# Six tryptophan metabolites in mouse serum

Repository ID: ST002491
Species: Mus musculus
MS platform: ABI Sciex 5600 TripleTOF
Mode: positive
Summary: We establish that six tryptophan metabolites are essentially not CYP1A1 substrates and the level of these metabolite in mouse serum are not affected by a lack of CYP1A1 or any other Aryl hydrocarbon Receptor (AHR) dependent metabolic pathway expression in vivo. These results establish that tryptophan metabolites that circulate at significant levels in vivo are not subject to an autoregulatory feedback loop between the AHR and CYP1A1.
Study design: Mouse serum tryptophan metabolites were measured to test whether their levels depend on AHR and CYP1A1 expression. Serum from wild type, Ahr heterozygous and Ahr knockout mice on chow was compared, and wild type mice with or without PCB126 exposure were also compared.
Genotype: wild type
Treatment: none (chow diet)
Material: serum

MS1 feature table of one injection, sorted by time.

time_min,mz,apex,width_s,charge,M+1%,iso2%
7.90,977.9968,1.2e4,8,-,-,-
7.90,982.9906,1.2e4,8,-,-,-
7.90,983.2405,8.7e3,8,-,-,-
7.90,983.4912,5.1e3,8,-,-,-
7.90,982.4882,4.7e3,8,-,-,-
7.90,195.0994,3.6e3,10,-,-,-
8.07,660.3570,4.5e3,13,-,-,-
8.29,267.1205,4.9e3,10,1,12,-
8.33,237.1102,7.0e3,16,-,-,-
8.38,614.8396,7.7e3,10,2,67,-
8.51,249.1101,3.2e3,10,-,-,-
8.55,139.1118,3.8e3,8,-,-,-
8.72,229.1441,3.8e5,10,1,16,2
8.72,269.1370,3.6e5,10,1,17,2
8.72,546.2138,4.2e4,10,1,50,13
8.72,247.1551,3.2e4,10,1,15,5
8.72,537.2658,3.1e4,10,1,25,5
8.72,531.2493,1.7e4,13,1,25,-
8.72,171.1019,1.5e4,8,-,-,-
8.72,549.2223,1.2e4,13,-,-,-
8.72,291.1199,7.6e3,10,1,14,-
8.72,125.0960,6.3e3,8,-,-,-
8.72,551.2181,5.5e3,13,-,-,-
8.72,211.1342,3.6e3,13,1,22,-
8.72,292.2131,3.4e3,21,-,-,-
8.72,285.1094,3.0e3,13,-,-,-
8.72,544.2187,2.6e3,16,-,-,-
8.72,225.1100,2.3e3,8,-,-,-
8.76,515.2799,1.1e4,16,1,27,-
8.76,300.0668,7.4e3,16,-,-,-
8.76,303.0758,2.8e3,13,1,28,-
8.76,836.3246,2.5e3,13,1,32,-
8.76,545.2215,2.4e3,13,-,-,-
9.07,355.1362,3.3e3,13,-,-,-
9.33,853.9707,3.7e3,10,-,-,-
9.33,854.0965,3.6e3,16,-,-,-
9.33,759.1963,3.2e3,10,-,-,-
9.33,854.2211,3.1e3,10,-,-,-
9.33,975.9664,2.7e3,13,-,-,-
9.33,975.8240,2.7e3,10,-,-,-
9.33,853.8448,2.7e3,10,2,78,-
9.54,480.2787,2.7e3,16,1,32,11
9.67,369.1531,6.0e3,8,-,-,-
9.71,283.1520,1.4e5,10,1,15,2
9.71,243.1594,4.2e4,8,1,17,2
9.71,261.1700,3.8e4,8,-,-,-
9.71,314.0821,4.6e3,10,-,-,-
9.71,157.0862,4.5e3,8,-,-,-
9.71,263.1271,2.4e3,16,-,-,-
9.71,305.1335,2.4e3,16,1,20,-
9.84,199.1328,1.8e4,8,-,-,-
9.84,153.1267,4.1e3,8,-,-,-
9.89,239.1254,9.3e3,8,-,-,-
9.89,311.0821,5.4e3,8,1,32,-
9.93,327.1783,1.8e4,16,-,-,-
9.93,287.1857,5.4e3,16,1,18,-
9.97,185.1169,3.6e3,8,-,-,-
10.02,225.1098,8.7e3,8,-,-,-
10.06,213.1100,6.6e3,10,-,-,-
10.10,930.2678,1.9e4,10,-,-,-
10.10,930.3695,1.7e4,8,-,-,-
10.10,930.4693,1.4e4,8,-,-,-
10.10,930.5699,1.1e4,10,-,-,-
10.10,845.6989,9.7e3,10,-,-,-
10.10,845.8826,9.0e3,10,-,-,-
10.10,845.7900,8.8e3,8,-,-,-
10.10,845.9730,8.7e3,8,-,-,-
10.10,846.0632,7.0e3,8,-,-,-
10.10,845.6089,7.0e3,8,-,-,-
10.10,930.7701,4.8e3,8,-,-,-
10.10,929.9669,4.7e3,8,1,33,-
10.10,846.1542,4.5e3,8,-,-,-
10.10,972.1415,3.9e3,10,-,-,-
10.10,845.5159,3.6e3,8,-,-,-
10.10,929.8666,3.5e3,8,1,93,-
10.10,972.0325,2.8e3,10,3,127,-
10.10,846.2467,2.8e3,8,-,-,-
10.10,972.4773,2.8e3,10,-,-,-
10.10,932.4685,2.4e3,8,-,-,-
10.10,775.3911,2.4e3,10,-,-,-
10.10,932.3660,2.3e3,8,-,-,-
10.10,775.4765,2.2e3,8,-,-,-
10.10,775.3092,2.2e3,8,-,-,-
10.15,930.1677,9.8e3,13,2,75,-
10.15,930.0694,4.2e3,10,-,-,-
10.23,383.1688,6.0e3,8,-,-,-
10.23,383.2034,2.2e3,8,-,-,-
10.28,327.1783,2.9e3,8,-,-,-
10.32,295.1522,2.3e3,16,-,-,-
10.36,266.1729,3.6e3,13,-,-,-
10.40,988.7061,2.3e3,8,-,-,-
10.40,988.2610,2.2e3,8,3,130,-
10.45,970.3655,3.3e4,10,-,-,-
10.45,970.2546,3.0e4,10,3,98,-
10.45,970.8113,2.0e4,10,-,-,-
10.45,971.0330,8.6e3,10,1,6,56
10.45,873.5312,8.2e3,13,-,-,-
10.45,873.6313,6.4e3,10,-,-,-
10.45,873.4296,5.8e3,13,-,-,-
10.45,873.7312,5.7e3,10,-,-,-
10.45,873.3316,5.4e3,10,2,73,-
10.45,972.8095,5.2e3,10,3,94,-
10.45,972.6964,4.7e3,10,3,103,-
10.45,873.2303,3.3e3,10,-,-,-
10.45,972.5890,3.0e3,10,3,202,-
10.45,875.6288,2.9e3,16,-,-,-
10.45,969.9229,2.7e3,13,-,-,-
10.45,988.3708,2.7e3,10,-,-,-
10.45,875.7287,2.5e3,10,-,-,-
10.45,873.9340,2.4e3,16,-,-,-
10.45,875.8293,2.3e3,10,-,-,-
10.49,970.4777,3.4e4,13,-,-,-
10.49,970.7007,2.6e4,13,-,-,-
10.49,970.1444,1.1e4,10,1,45,7
10.49,970.0320,7.7e3,10,-,-,-
10.49,956.1361,6.4e3,10,-,-,-
10.49,956.2485,6.4e3,10,-,-,-
10.49,956.4713,5.2e3,10,-,-,-
10.49,956.6935,2.4e3,8,-,-,-
10.53,948.2451,1.6e4,8,-,-,-
10.53,948.1331,1.2e4,8,3,121,-
10.53,948.5767,1.1e4,8,-,-,-
10.53,383.1682,7.9e3,8,1,18,4
10.62,968.4755,1.7e4,8,-,-,-
10.62,968.3647,1.1e4,13,3,133,-
10.62,968.9209,8.8e3,16,-,-,-
10.62,871.8301,7.3e3,8,-,-,-
10.62,871.7302,6.5e3,8,-,-,-
10.62,871.9313,5.6e3,8,-,-,-
10.62,871.6290,5.2e3,8,2,74,-
10.62,968.2537,3.3e3,21,1,70,-
10.62,871.5295,3.2e3,8,2,159,-
10.66,968.5866,1.9e4,8,-,-,-
10.66,968.8087,1.3e4,8,-,-,-
10.66,968.1421,4.4e3,8,1,96,-
10.75,297.1676,2.8e5,10,1,16,2
10.75,257.1749,1.4e5,8,1,15,-
10.75,275.1857,1.3e5,8,1,24,-
10.75,171.1015,6.4e3,8,-,-,-
10.75,328.0968,5.4e3,8,1,30,-
10.92,982.1433,1.0e4,8,-,-,-
10.92,981.6972,2.4e3,8,1,82,-
10.97,441.2103,1.1e4,16,-,-,-
10.97,982.0314,8.9e3,8,3,95,-
10.97,981.9201,6.4e3,8,3,155,-
10.97,982.4750,6.1e3,8,-,-,-
10.97,213.1480,2.7e3,13,-,-,-
10.97,401.2176,2.5e3,13,-,-,-
11.01,289.1416,2.3e3,16,-,-,-
11.10,462.2674,4.3e3,10,1,27,-
11.10,516.2994,3.6e3,16,1,36,12
11.10,480.2781,3.3e3,10,1,25,-
11.10,498.2894,3.3e3,16,1,26,-
11.10,373.2735,2.6e3,16,1,29,-
11.10,538.2810,2.4e3,13,1,25,18
11.18,467.1529,4.1e3,8,-,-,-
11.22,397.1840,1.3e4,16,1,20,3
11.22,375.2022,3.7e3,13,-,-,-
11.31,239.1259,9.0e3,16,-,-,-
11.48,54.0085,6.4e3,158,-,-,-
11.57,397.1837,2.4e4,10,-,-,-
11.57,339.1787,3.8e3,8,1,22,-
11.57,257.1749,2.6e3,10,-,-,-
11.70,250.1780,9.2e3,13,1,16,-
11.70,228.1960,8.1e3,10,1,15,-
11.74,311.1837,7.9e4,8,1,16,-
11.74,271.1911,2.4e4,8,1,13,-
11.74,411.1996,2.1e4,13,1,18,-
11.74,289.2015,1.9e4,8,-,-,-
11.74,389.2171,7.2e3,16,1,20,-
11.74,342.1136,2.3e3,8,-,-,-
11.79,229.1435,2.2e3,10,-,-,-
11.96,271.1908,3.8e3,10,-,-,-
11.96,483.2560,2.7e3,8,-,-,-
12.00,411.1979,1.1e5,8,1,30,-
12.00,389.2169,5.7e4,10,-,-,-
12.00,257.1751,1.4e4,10,-,-,-
12.09,512.3359,4.2e3,10,1,24,-
12.09,534.3168,2.8e3,10,-,-,-
12.22,309.1319,5.9e3,8,-,-,-
12.26,331.2121,3.6e3,10,-,-,-
12.30,425.2145,2.1e5,10,1,24,3
12.30,403.2330,1.7e5,10,1,19,3
12.30,385.2229,3.3e4,10,1,17,-
12.30,420.2597,1.3e4,10,-,-,-
12.30,456.1449,7.2e3,16,-,-,-
12.30,459.1530,6.8e3,16,-,-,-
12.30,257.1747,6.1e3,10,-,-,-
12.30,448.2908,5.7e3,16,-,-,-
12.30,447.1968,3.8e3,16,-,-,-
12.30,397.1839,2.6e3,13,1,20,-
12.43,325.1988,1.3e5,8,1,29,-
12.43,303.2174,4.7e4,8,-,-,-
12.43,348.2745,4.1e3,10,-,-,-
12.43,536.3349,3.9e3,13,1,36,-
12.48,437.2147,3.1e3,10,-,-,-
12.48,242.1755,2.5e3,8,-,-,-
12.48,409.1620,2.2e3,10,-,-,-
12.61,439.2304,1.9e5,16,-,-,-
12.61,417.2485,1.1e5,10,-,-,-
